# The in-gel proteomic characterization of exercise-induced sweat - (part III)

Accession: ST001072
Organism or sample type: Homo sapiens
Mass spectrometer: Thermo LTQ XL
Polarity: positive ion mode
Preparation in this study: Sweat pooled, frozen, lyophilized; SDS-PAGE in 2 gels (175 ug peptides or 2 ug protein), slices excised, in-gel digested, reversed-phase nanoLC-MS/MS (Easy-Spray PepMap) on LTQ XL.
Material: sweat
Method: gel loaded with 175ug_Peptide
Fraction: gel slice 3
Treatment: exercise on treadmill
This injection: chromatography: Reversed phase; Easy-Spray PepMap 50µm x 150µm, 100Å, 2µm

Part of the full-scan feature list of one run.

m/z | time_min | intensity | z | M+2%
406.133 | 7.18 | 2.7e4 | 1 | -
388.123 | 7.42 | 2.4e4 | 1 | -
560.872 | 12.32 | 1.0e5 | - | -
645.850 | 12.61 | 2.8e4 | - | -
430.914 | 12.63 | 1.6e5 | - | -
690.830 | 12.72 | 2.7e4 | - | -
696.848 | 12.77 | 5.8e4 | - | -
832.823 | 12.77 | 3.4e4 | - | -
826.806 | 12.79 | 3.4e4 | - | -
544.895 | 12.79 | 2.3e4 | - | -
576.845 | 13.11 | 2.9e4 | - | -
424.897 | 13.42 | 3.6e4 | - | -
830.349 | 18.03 | 3.6e4 | 1 | -
829.345 | 18.10 | 1.2e5 | - | -
423.261 | 19.06 | 2.8e4 | 1 | -
515.331 | 20.00 | 2.9e5 | - | -
516.334 | 20.24 | 6.1e4 | - | -
537.313 | 20.38 | 5.9e4 | - | -
559.295 | 20.75 | 3.7e4 | - | -
553.278 | 20.88 | 2.5e4 | 1 | -
661.364 | 22.92 | 2.6e4 | 1 | -
1067.548 | 22.92 | 2.5e4 | 1 | -
1045.566 | 23.07 | 1.2e5 | 1 | 15
657.236 | 23.53 | 1.5e5 | 1 | -
367.144 | 23.53 | 6.4e4 | - | -
1487.635 | 23.53 | 5.4e4 | 1 | 26
512.198 | 23.53 | 4.6e4 | 1 | -
1341.577 | 23.53 | 4.2e4 | 1 | -
430.230 | 24.00 | 6.0e4 | 1 | -
383.230 | 24.00 | 2.4e4 | - | -
1127.571 | 24.15 | 6.2e5 | 1 | 15
514.299 | 24.15 | 4.2e5 | 1 | 2
771.400 | 24.15 | 2.6e5 | 1 | 7
643.342 | 24.15 | 1.6e5 | 1 | 3
497.272 | 24.15 | 1.3e5 | 1 | -
870.469 | 24.15 | 1.0e5 | 1 | 9
754.374 | 24.15 | 8.3e4 | 1 | -
1149.554 | 24.15 | 5.5e4 | 1 | -
630.358 | 24.15 | 5.0e4 | - | -
417.246 | 24.15 | 4.7e4 | 1 | -
